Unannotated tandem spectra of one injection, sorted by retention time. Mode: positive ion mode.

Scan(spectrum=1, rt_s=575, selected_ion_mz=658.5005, mass=[135.120,225.073,416.239,434.250,435.261,546.372,547.380,548.383,656.477,658.502], RelativeIntensity=[2,3,3,10,2,29,12,2,4,100])

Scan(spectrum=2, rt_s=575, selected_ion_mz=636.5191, mass=[163.111,190.123,192.138,218.121,220.100,236.133,246.115,262.103,264.124,265.133], RelativeIntensity=[22,19,27,21,6,10,7,6,100,9])

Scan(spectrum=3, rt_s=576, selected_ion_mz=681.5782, mass=[123.118,133.069,264.121,265.257,282.284,293.220,339.321,648.639,666.634,679.481], RelativeIntensity=[26,32,59,39,100,22,31,39,34,24])

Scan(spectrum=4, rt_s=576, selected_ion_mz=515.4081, mass=[119.050,137.137,263.204,312.323,455.247,483.381,483.436,484.386,485.394,515.410], RelativeIntensity=[4,5,4,5,4,66,3,22,7,100])

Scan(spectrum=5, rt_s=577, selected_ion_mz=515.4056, mass=[101.951,135.121,153.016,200.110,471.379,483.383,484.382,485.382,513.445,515.406], RelativeIntensity=[5,6,8,5,6,90,34,8,6,100])

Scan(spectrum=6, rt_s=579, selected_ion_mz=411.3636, mass=[109.102,119.090,135.114,151.148,163.150,177.165,219.213,272.210,275.272,411.366], RelativeIntensity=[11,7,15,16,7,13,8,10,16,100])

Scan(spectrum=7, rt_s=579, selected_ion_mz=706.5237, mass=[95.087,177.090,178.097,193.118,265.176,334.202,337.232,338.235,594.403,706.523], RelativeIntensity=[19,46,18,21,37,20,18,18,28,100])

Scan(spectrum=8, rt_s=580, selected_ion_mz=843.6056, mass=[127.121,166.098,211.130,217.118,335.163,387.190,761.613,783.581,841.590,843.613], RelativeIntensity=[12,10,10,13,10,10,12,28,11,100])

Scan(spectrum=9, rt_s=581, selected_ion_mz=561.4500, mass=[133.103,155.044,155.109,282.279,309.109,464.447,558.419,559.373,559.427,561.448], RelativeIntensity=[10,13,11,8,9,9,13,10,9,100])

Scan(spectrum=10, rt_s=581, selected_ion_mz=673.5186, mass=[177.089,178.093,193.121,265.179,266.178,337.238,338.236,353.262,425.319,497.377], RelativeIntensity=[100,16,40,40,7,41,7,6,8,15])

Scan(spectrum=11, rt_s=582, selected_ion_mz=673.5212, mass=[177.089,178.093,193.121,265.177,337.236,338.241,353.266,425.328,497.383,671.513], RelativeIntensity=[100,7,35,29,36,9,3,3,14,4])

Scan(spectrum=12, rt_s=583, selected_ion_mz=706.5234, mass=[177.088,193.120,265.188,316.192,337.242,362.214,425.320,437.269,594.399,706.519], RelativeIntensity=[46,22,21,25,27,19,24,20,28,100])

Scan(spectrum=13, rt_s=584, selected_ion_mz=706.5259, mass=[265.179,337.242,338.248,418.254,482.277,550.415,594.402,595.398,606.446,706.523], RelativeIntensity=[26,11,11,10,9,10,46,12,12,100])

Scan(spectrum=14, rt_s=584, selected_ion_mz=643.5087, mass=[177.089,178.092,193.122,194.124,337.237,338.235,353.266,365.197,497.385,499.375], RelativeIntensity=[100,16,70,4,46,13,4,18,19,4])

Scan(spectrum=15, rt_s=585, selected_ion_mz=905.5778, mass=[153.094,567.259,568.273,626.275,627.275,628.282,631.252,903.559,903.618,905.580], RelativeIntensity=[11,45,12,29,60,27,13,14,13,100])

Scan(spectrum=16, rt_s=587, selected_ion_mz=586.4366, mass=[362.190,363.193,418.254,419.251,474.312,475.316,530.381,531.378,558.023,586.443], RelativeIntensity=[17,8,42,14,100,26,36,24,12,5])

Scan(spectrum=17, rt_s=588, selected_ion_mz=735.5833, mass=[163.114,233.134,279.136,391.263,392.270,409.273,521.394,522.395,539.398,652.529], RelativeIntensity=[25,16,37,100,27,33,38,22,27,22])

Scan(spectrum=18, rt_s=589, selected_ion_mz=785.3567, mass=[149.060,171.085,184.077,185.085,197.117,219.173,415.175,563.229,564.230,619.285], RelativeIntensity=[33,23,97,20,19,39,32,100,25,36])

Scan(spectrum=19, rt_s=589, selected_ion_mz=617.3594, mass=[168.078,219.174,220.176,249.046,331.119,333.122,335.105,351.131,517.216,589.842], RelativeIntensity=[7,100,23,8,9,16,8,11,8,7])

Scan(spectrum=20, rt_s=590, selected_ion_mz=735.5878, mass=[205.122,251.143,279.135,391.256,392.265,409.260,521.404,540.420,652.539,733.417], RelativeIntensity=[26,22,21,100,33,40,28,27,20,20])

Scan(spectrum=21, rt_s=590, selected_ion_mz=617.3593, mass=[219.177,220.185,259.169,304.100,351.123,352.944,477.265,518.201,569.282,617.358], RelativeIntensity=[100,18,12,10,11,18,11,13,12,10])

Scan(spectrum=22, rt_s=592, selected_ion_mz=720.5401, mass=[234.147,306.136,436.280,452.297,496.290,548.384,564.427,608.416,718.545,720.544], RelativeIntensity=[14,11,15,21,10,10,17,41,11,100])

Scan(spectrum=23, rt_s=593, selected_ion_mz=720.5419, mass=[278.141,384.164,390.264,436.265,496.300,564.427,608.419,609.422,610.423,720.547], RelativeIntensity=[10,8,10,9,21,7,38,21,9,100])

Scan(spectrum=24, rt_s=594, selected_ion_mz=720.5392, mass=[278.141,324.148,436.272,454.282,496.296,548.396,608.414,609.422,610.431,720.539], RelativeIntensity=[19,7,12,8,27,26,66,18,6,100])

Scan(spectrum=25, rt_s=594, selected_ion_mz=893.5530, mass=[362.160,380.172,436.227,539.242,540.247,541.245,583.231,615.255,616.260,893.554], RelativeIntensity=[16,6,4,100,38,9,6,26,7,26])

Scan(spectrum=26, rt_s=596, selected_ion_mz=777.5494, mass=[184.074,193.086,249.074,511.347,512.359,556.419,774.599,775.515,775.594,777.551], RelativeIntensity=[47,25,21,56,85,29,32,48,69,100])

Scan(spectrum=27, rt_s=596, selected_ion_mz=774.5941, mass=[184.080,203.141,219.178,267.087,293.182,306.199,511.353,512.363,553.394,774.593], RelativeIntensity=[33,18,37,27,29,19,100,24,24,84])

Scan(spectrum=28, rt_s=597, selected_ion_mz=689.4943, mass=[177.127,212.886,253.101,465.249,466.244,541.024,577.380,578.376,686.500,689.498], RelativeIntensity=[8,9,9,16,8,8,41,10,8,100])

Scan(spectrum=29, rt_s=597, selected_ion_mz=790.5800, mass=[119.087,177.018,228.176,248.045,381.140,538.309,786.593,787.571,788.594,790.575], RelativeIntensity=[14,14,15,17,16,15,19,24,19,100])

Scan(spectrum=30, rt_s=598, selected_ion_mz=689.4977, mass=[138.120,195.005,268.301,362.238,465.244,469.333,504.398,577.377,686.156,689.495], RelativeIntensity=[11,16,15,11,23,11,12,35,11,100])

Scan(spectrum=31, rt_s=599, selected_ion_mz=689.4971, mass=[123.115,208.028,325.192,382.201,447.244,465.250,466.251,577.377,578.335,689.501], RelativeIntensity=[9,10,8,9,11,20,9,34,10,100])

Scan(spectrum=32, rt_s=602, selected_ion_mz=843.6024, mass=[218.985,249.112,282.080,417.276,491.322,761.593,783.579,784.584,785.570,843.599], RelativeIntensity=[11,10,12,19,10,12,15,10,13,100])

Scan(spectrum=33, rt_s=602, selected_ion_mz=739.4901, mass=[157.126,224.094,263.239,307.063,341.266,391.258,599.504,600.504,717.993,739.489], RelativeIntensity=[5,4,13,4,4,6,20,8,4,100])

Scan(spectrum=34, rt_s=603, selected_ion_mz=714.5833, mass=[149.058,189.166,195.068,221.051,222.054,231.128,239.055,241.072,297.137,315.146], RelativeIntensity=[32,23,33,56,25,35,35,100,23,40])

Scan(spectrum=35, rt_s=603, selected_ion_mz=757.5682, mass=[95.079,184.074,363.170,431.263,432.231,515.395,557.258,645.444,646.444,757.571], RelativeIntensity=[4,7,6,5,7,5,4,8,8,100])

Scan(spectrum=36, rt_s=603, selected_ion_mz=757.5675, mass=[184.076,195.000,431.247,515.382,515.425,516.375,533.318,645.447,646.443,757.564], RelativeIntensity=[11,10,7,15,6,7,7,11,16,100])

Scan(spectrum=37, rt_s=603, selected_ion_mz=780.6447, mass=[184.071,185.076,198.977,313.265,391.257,392.262,409.269,493.398,521.395,735.577], RelativeIntensity=[35,20,22,19,100,22,20,24,54,19])

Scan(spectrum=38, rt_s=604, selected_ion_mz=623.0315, mass=[331.957,393.973,413.977,415.970,455.986,475.992,477.991,540.007,558.019,623.032], RelativeIntensity=[12,29,24,16,22,19,50,99,40,100])

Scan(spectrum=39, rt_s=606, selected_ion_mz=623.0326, mass=[331.953,393.974,413.979,415.972,455.988,475.994,477.990,540.007,558.020,623.035], RelativeIntensity=[13,19,19,17,21,24,40,100,34,91])

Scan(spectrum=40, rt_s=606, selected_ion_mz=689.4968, mass=[155.012,447.244,465.243,467.269,577.258,577.373,578.373,579.388,687.123,689.496], RelativeIntensity=[3,3,12,4,5,34,10,7,3,100])

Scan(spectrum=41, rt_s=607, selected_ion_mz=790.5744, mass=[548.373,575.502,678.418,678.462,679.447,786.591,787.579,787.674,788.618,790.572], RelativeIntensity=[7,20,6,14,11,10,9,6,7,100])

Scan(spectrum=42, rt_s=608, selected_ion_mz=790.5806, mass=[121.100,175.115,202.962,548.412,575.502,576.505,675.453,678.452,787.621,790.576], RelativeIntensity=[7,8,7,10,12,7,6,13,11,100])

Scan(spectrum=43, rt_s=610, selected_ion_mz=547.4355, mass=[153.019,154.035,212.095,313.250,367.086,423.349,498.450,529.485,545.395,547.435], RelativeIntensity=[100,15,7,10,8,7,7,8,13,8])

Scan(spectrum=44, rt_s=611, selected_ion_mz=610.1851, mass=[149.048,221.086,239.096,266.997,281.052,285.010,299.066,300.058,355.072,356.071], RelativeIntensity=[16,34,21,21,32,19,26,20,100,29])

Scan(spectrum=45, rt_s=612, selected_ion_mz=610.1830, mass=[149.048,167.055,239.095,267.000,281.053,285.012,299.063,355.073,356.079,400.991], RelativeIntensity=[33,31,42,45,22,46,29,100,21,19])

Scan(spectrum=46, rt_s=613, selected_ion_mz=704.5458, mass=[190.122,276.156,286.142,287.149,304.155,322.165,350.163,434.293,462.287,704.539], RelativeIntensity=[26,17,76,21,35,100,64,27,56,76])

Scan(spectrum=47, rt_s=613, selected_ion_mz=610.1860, mass=[221.083,225.046,239.092,267.003,285.008,299.067,355.073,356.076,400.982,402.000], RelativeIntensity=[34,44,28,22,56,40,100,42,29,27])

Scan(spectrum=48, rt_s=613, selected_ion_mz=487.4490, mass=[131.089,154.996,165.092,170.997,195.075,303.214,315.210,383.188,485.109,487.449], RelativeIntensity=[4,4,6,7,6,5,4,5,7,100])

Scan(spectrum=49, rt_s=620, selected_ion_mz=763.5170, mass=[101.072,115.966,155.110,164.007,196.008,231.168,267.008,490.497,599.488,761.538], RelativeIntensity=[100,16,14,14,14,16,15,15,14,23])

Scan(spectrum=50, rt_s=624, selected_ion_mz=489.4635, mass=[165.058,192.109,413.815,487.360,487.440,489.464], RelativeIntensity=[8,9,7,9,7,100])

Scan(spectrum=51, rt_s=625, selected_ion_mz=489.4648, mass=[147.042,326.162,486.301,489.465], RelativeIntensity=[10,6,5,100])

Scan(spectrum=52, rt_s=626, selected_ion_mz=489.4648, mass=[115.947,226.012,347.133,382.819,487.457,489.467], RelativeIntensity=[4,8,7,7,19,100])

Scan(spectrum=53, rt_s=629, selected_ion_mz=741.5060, mass=[99.047,119.085,124.011,246.076,270.155,335.221,492.308,599.526,659.465,741.508], RelativeIntensity=[6,6,5,4,4,5,4,5,5,100])

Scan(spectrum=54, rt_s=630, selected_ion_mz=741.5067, mass=[137.135,177.165,249.085,251.121,317.211,408.328,416.037,490.473,599.505,741.510], RelativeIntensity=[4,3,4,4,5,3,3,4,4,100])

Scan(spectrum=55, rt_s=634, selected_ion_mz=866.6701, mass=[131.039,460.239,493.329,533.204,533.259,592.272,593.274,594.282,686.789,866.669], RelativeIntensity=[3,3,4,4,25,40,100,6,5,53])

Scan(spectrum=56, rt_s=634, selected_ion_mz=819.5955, mass=[119.088,159.122,282.068,323.131,366.180,707.490,763.488,817.581,817.654,819.603], RelativeIntensity=[24,23,19,22,23,23,34,82,20,100])

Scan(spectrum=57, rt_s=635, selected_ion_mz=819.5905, mass=[145.102,263.122,462.368,516.031,524.426,593.313,707.475,817.390,817.584,819.590], RelativeIntensity=[8,9,8,8,8,8,17,10,50,100])

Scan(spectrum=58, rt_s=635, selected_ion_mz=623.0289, mass=[331.953,393.967,413.977,455.993,475.990,477.987,540.008,558.019,620.621,623.030], RelativeIntensity=[13,19,42,20,15,32,97,18,11,100])

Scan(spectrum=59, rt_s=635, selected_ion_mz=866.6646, mass=[201.119,279.222,335.229,533.255,533.304,592.137,592.274,593.181,593.276,866.664], RelativeIntensity=[5,3,3,21,5,3,33,4,100,55])

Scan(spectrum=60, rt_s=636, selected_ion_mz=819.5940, mass=[158.992,465.406,549.329,678.481,707.465,736.433,749.255,816.678,817.593,819.602], RelativeIntensity=[14,10,9,11,13,17,9,7,16,100])

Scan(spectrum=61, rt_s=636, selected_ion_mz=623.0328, mass=[351.962,353.964,393.975,455.985,475.999,477.986,540.008,541.021,558.013,623.033], RelativeIntensity=[21,15,24,15,22,33,94,16,36,100])

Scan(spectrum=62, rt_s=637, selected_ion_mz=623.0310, mass=[206.968,289.939,351.960,415.973,455.973,475.987,477.992,540.011,558.021,623.027], RelativeIntensity=[12,19,12,18,16,31,34,84,27,100])

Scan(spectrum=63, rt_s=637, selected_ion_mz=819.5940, mass=[184.083,381.209,446.284,463.235,524.372,611.497,816.532,817.567,817.708,819.595], RelativeIntensity=[17,24,17,16,17,16,18,38,16,100])

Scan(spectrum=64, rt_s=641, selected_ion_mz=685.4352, mass=[167.990,219.025,271.139,360.265,615.499,616.500,682.265,683.216,683.463,685.435], RelativeIntensity=[18,14,11,16,99,71,12,10,11,100])

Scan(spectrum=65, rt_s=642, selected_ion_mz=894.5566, mass=[279.173,357.071,539.242,540.245,583.235,615.252,616.221,616.270,675.249,894.556], RelativeIntensity=[7,6,100,31,9,36,8,31,6,21])

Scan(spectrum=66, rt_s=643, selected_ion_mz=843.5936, mass=[151.115,488.335,664.618,665.613,677.548,760.038,839.668,840.016,840.622,843.593], RelativeIntensity=[19,19,17,23,18,18,19,20,18,100])

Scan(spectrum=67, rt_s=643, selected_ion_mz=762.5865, mass=[195.003,260.128,464.255,538.342,606.476,650.457,651.472,652.474,760.601,762.587], RelativeIntensity=[16,13,12,15,15,41,11,11,11,100])

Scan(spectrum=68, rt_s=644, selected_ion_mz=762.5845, mass=[336.210,382.218,494.335,604.465,606.478,621.479,650.458,651.461,652.474,762.582], RelativeIntensity=[8,8,16,12,15,9,10,19,7,100])

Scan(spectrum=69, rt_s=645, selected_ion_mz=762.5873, mass=[164.004,216.147,270.109,359.268,538.340,539.336,606.477,650.464,651.469,762.598], RelativeIntensity=[14,11,14,13,14,12,17,33,28,100])

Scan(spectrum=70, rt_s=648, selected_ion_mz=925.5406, mass=[527.193,539.246,541.246,542.226,552.241,627.253,628.260,907.515,909.539,925.544], RelativeIntensity=[19,15,21,16,16,25,26,21,20,100])

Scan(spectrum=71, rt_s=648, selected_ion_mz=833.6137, mass=[221.086,267.096,282.049,285.105,320.242,469.200,773.588,775.588,831.593,833.608], RelativeIntensity=[16,13,9,19,11,9,17,8,43,100])

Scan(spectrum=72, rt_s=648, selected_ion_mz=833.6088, mass=[150.037,267.092,269.106,285.100,286.107,341.062,356.070,721.493,831.603,833.609], RelativeIntensity=[9,18,9,49,9,13,11,13,33,100])

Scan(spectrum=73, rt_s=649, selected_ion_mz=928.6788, mass=[347.294,416.253,542.242,597.228,628.275,757.534,866.651,926.551,926.629,928.683], RelativeIntensity=[11,13,14,12,13,12,17,18,11,100])

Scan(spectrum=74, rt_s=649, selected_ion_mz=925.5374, mass=[152.147,268.162,597.270,627.262,628.266,650.434,788.997,875.567,907.554,925.542], RelativeIntensity=[31,28,33,39,28,30,41,26,34,100])

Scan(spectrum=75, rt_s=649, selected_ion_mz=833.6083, mass=[139.146,239.088,265.084,267.087,285.096,497.453,661.458,829.514,831.615,833.599], RelativeIntensity=[10,9,10,35,11,9,12,10,17,100])

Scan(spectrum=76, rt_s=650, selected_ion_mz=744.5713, mass=[134.035,195.010,209.132,349.200,675.561,676.584,677.477,677.580,678.594,698.561], RelativeIntensity=[5,10,7,10,6,100,6,53,13,11])

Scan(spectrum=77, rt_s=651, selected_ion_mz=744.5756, mass=[121.060,167.110,253.115,516.404,676.584,677.589,678.550,678.587,741.576,742.594], RelativeIntensity=[5,6,5,6,100,38,5,6,9,5])

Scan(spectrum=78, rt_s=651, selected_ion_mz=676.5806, mass=[115.968,151.037,181.124,213.045,295.187,298.268,519.400,533.984,575.508,676.577], RelativeIntensity=[9,9,11,10,10,9,21,9,9,100])

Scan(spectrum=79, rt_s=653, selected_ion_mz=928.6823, mass=[361.140,381.186,657.277,683.289,684.287,801.555,869.665,925.550,926.667,928.686], RelativeIntensity=[10,10,14,16,18,10,11,12,21,100])

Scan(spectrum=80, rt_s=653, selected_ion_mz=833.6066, mass=[267.090,285.103,547.345,659.530,661.474,721.504,774.612,831.485,831.609,833.616], RelativeIntensity=[52,34,15,15,14,14,25,14,100,74])

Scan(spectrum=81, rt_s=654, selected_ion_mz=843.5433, mass=[173.044,503.243,504.255,505.286,521.251,565.243,566.254,567.254,785.570,841.616], RelativeIntensity=[14,31,23,16,21,100,18,17,13,17])

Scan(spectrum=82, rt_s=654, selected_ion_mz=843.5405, mass=[491.216,501.406,503.247,505.244,522.259,565.244,566.248,567.244,617.517,705.555], RelativeIntensity=[11,10,58,11,26,100,52,19,11,11])

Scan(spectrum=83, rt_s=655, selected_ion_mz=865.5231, mass=[360.189,381.149,389.264,464.196,499.247,587.224,673.560,732.563,795.552,796.345], RelativeIntensity=[10,9,10,13,14,100,9,13,20,8])

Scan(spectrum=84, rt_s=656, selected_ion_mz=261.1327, mass=[116.971,123.046,179.114,183.088,220.872,238.873,259.190,261.132], RelativeIntensity=[10,11,7,5,8,4,13,100])

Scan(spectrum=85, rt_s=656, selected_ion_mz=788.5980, mass=[164.176,195.005,700.598,720.611,721.619,722.622,722.646,785.502,786.008,788.603], RelativeIntensity=[16,17,14,100,41,15,19,20,14,18])

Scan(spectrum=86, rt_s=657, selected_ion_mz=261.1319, mass=[146.092,154.075,170.095,191.141,203.103,219.129,251.910,253.903,259.115,261.130], RelativeIntensity=[13,10,11,7,6,11,9,4,9,100])

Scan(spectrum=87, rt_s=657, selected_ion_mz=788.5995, mass=[174.039,219.179,418.261,419.269,465.281,720.617,721.626,722.619,786.029,786.163], RelativeIntensity=[7,8,7,7,7,100,52,20,7,8])

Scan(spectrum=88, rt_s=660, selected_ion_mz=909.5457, mass=[192.001,222.091,287.164,299.061,355.149,633.254,683.506,798.582,847.074,909.555], RelativeIntensity=[32,43,35,30,29,32,31,29,31,100])

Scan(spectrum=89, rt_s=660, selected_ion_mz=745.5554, mass=[119.955,195.947,222.975,305.205,521.305,633.427,633.471,725.167,743.504,745.548], RelativeIntensity=[6,5,5,5,9,13,9,5,6,100])

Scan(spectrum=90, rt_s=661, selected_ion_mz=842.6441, mass=[187.026,234.103,248.059,477.314,565.261,615.442,821.912,822.917,840.642,842.646], RelativeIntensity=[6,9,7,8,11,7,6,7,18,100])

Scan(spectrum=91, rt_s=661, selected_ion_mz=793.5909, mass=[171.032,184.079,237.124,429.033,491.396,492.397,514.365,517.391,790.579,793.596], RelativeIntensity=[15,12,12,12,13,13,16,13,14,100])

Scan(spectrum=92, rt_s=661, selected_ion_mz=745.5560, mass=[124.090,315.130,409.186,505.371,521.303,522.318,633.426,634.438,743.540,745.550], RelativeIntensity=[4,4,6,3,19,6,36,10,4,100])

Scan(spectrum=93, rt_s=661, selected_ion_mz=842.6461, mass=[107.085,285.178,305.181,334.186,566.237,677.603,730.525,839.673,840.667,842.643], RelativeIntensity=[8,8,7,7,11,8,11,8,20,100])

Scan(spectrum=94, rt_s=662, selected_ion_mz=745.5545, mass=[166.131,391.180,397.273,521.298,522.310,633.429,634.427,635.437,743.580,745.555], RelativeIntensity=[4,5,4,7,4,17,19,7,6,100])

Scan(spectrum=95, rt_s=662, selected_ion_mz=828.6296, mass=[297.162,322.208,380.269,391.283,392.287,575.432,576.441,716.483,826.844,828.625], RelativeIntensity=[11,11,10,73,12,28,21,11,11,100])

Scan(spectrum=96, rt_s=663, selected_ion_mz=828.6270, mass=[173.030,187.980,207.123,222.163,225.145,363.244,391.283,495.440,583.404,828.627], RelativeIntensity=[10,10,12,17,10,10,79,10,10,100])

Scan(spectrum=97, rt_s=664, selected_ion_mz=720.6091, mass=[215.188,293.201,353.161,461.189,463.203,651.507,672.495,717.434,718.427,720.614], RelativeIntensity=[15,15,13,18,14,13,14,35,17,100])

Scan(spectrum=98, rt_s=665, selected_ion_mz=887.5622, mass=[149.135,362.922,426.137,561.211,575.255,593.276,717.498,755.582,885.555,887.557], RelativeIntensity=[13,12,12,13,16,19,15,13,20,100])

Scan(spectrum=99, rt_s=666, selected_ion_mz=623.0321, mass=[106.049,413.988,415.974,455.986,475.994,477.989,494.017,540.008,558.019,623.037], RelativeIntensity=[12,14,20,23,27,19,11,91,22,100])

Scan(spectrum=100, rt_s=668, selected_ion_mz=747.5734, mass=[521.302,523.321,523.361,633.430,635.453,636.452,637.448,681.282,745.569,747.570], RelativeIntensity=[3,6,2,3,17,5,3,3,10,100])

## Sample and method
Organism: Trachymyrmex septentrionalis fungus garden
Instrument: maXis
Run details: material: fungus garden; extract: DCM:MeOH 2:1; method: C18 UHPLC, maXis Q-TOF ESI
Project: 20180213 NSF FGA metadata MassIVE
Tags: Fungus-growing Ants, Trachymyrmex septentrionalis
